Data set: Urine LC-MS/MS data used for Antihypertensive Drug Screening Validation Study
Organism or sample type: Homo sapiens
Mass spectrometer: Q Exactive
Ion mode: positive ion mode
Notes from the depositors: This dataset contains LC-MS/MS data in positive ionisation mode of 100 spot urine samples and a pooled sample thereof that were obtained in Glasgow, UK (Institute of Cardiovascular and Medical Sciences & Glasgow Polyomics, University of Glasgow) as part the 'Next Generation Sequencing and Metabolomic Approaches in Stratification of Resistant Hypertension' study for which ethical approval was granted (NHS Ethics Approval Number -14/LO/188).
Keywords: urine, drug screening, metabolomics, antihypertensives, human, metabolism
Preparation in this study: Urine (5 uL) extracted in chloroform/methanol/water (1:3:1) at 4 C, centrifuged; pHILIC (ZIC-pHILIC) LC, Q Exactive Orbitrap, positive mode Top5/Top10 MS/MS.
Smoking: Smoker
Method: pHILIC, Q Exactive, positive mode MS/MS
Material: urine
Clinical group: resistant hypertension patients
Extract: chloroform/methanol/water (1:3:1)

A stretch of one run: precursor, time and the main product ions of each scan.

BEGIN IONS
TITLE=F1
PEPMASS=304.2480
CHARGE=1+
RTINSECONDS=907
53.0028 5
55.0546 11
69.0699 67
111.1164 100
199.1687 14
END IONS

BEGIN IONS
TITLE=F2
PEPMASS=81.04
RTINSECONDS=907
53.9977 26
54.0344 100
65.9735 5
75.8718 5
END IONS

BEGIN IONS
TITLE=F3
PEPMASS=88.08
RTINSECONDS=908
70.0650 100
END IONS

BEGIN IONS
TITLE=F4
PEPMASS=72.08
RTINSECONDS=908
55.0547 39
56.0497 2
57.0574 19
72.0810 100
END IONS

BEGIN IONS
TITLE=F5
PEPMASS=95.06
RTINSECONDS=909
53.9979 82
54.0344 47
68.0496 20
87.9187 4
95.0602 100
END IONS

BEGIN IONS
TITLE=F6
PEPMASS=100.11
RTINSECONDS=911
55.0548 40
72.0810 35
83.0858 9
100.1122 100
END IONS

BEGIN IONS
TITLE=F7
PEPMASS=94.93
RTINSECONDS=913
53.9977 90
54.0343 54
68.0496 10
94.9292 100
END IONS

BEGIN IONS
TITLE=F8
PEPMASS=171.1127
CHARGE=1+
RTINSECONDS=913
55.0543 7
57.0577 12
72.0444 25
84.0809 9
89.0707 11
108.0804 8
111.0919 12
125.1074 100
171.1130 89
END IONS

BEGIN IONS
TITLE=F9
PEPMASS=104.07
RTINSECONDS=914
58.0655 53
62.0601 100
87.0557 32
END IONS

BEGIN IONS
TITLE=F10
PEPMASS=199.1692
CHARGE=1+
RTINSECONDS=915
53.0024 10
55.0544 15
69.0701 100
83.0858 4
111.1165 66
END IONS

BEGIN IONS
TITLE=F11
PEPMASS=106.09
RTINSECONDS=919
58.0655 6
70.0650 85
88.0753 100
106.0867 68
END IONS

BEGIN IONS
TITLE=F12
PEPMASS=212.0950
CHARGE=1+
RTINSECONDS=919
53.0027 1
58.0652 16
59.0495 3
70.0649 1
72.0806 11
88.0754 4
90.0915 7
123.0109 12
141.0210 1
168.0680 4
212.0959 100
END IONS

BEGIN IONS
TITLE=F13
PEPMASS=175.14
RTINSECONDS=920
60.0811 19
70.0650 100
116.0710 38
END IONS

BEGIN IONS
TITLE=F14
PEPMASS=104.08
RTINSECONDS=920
58.0656 54
62.0601 86
66.0111 6
87.0557 28
104.0820 100
END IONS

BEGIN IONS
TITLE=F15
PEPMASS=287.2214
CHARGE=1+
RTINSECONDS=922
53.0026 10
55.0543 14
69.0700 97
111.1163 100
END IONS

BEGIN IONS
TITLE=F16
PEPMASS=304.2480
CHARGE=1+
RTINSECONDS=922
53.0025 6
55.0544 13
69.0700 77
111.1164 100
199.1685 12
END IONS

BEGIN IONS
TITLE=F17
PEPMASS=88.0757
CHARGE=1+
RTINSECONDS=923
60.0809 2
70.0650 51
71.0492 3
71.0685 3
88.0753 100
END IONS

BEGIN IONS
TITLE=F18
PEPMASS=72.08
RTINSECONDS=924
55.0547 36
56.0497 2
57.0578 19
72.0810 100
END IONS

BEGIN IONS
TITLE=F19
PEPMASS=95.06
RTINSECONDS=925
53.9978 86
54.0343 37
68.0496 12
95.0601 100
END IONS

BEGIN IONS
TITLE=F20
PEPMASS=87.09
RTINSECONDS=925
53.0389 8
70.0649 100
87.0919 15
END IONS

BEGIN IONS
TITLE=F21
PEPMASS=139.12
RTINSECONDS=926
56.9652 100
94.9292 18
139.1233 30
END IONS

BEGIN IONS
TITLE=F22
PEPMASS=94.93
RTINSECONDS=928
53.9979 62
54.0343 30
68.0496 5
94.9294 100
END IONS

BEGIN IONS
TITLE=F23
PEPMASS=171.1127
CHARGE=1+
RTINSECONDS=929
55.0546 12
57.0573 12
72.0445 24
84.0809 9
89.0707 9
108.0804 10
111.0917 16
125.1075 100
171.1130 73
END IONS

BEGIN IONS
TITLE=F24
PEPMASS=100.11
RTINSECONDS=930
55.0547 38
72.0804 31
83.0851 25
100.1124 100
END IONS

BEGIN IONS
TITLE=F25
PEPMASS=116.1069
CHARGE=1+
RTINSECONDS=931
58.0656 66
59.0731 24
116.1066 100
END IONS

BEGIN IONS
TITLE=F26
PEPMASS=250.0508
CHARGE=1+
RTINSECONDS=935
60.0809 10
69.0656 5
101.0944 6
104.1076 58
110.0181 6
117.0257 6
135.8348 6
156.0111 7
160.9671 45
199.1339 6
225.9335 7
250.0509 100
END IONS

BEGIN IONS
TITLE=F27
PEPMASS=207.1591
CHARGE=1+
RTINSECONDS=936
55.0546 18
57.0702 30
89.0595 100
94.0649 7
101.0964 7
124.0866 4
133.0858 9
151.0958 7
END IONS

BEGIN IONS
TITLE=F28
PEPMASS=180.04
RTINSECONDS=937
56.9652 100
97.9912 12
116.0023 14
134.0124 5
END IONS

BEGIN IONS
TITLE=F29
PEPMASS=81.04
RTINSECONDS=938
53.9977 10
54.0343 100
54.0719 5
72.1048 5
END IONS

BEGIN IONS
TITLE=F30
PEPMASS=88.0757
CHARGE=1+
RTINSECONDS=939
70.0650 50
88.0761 100
END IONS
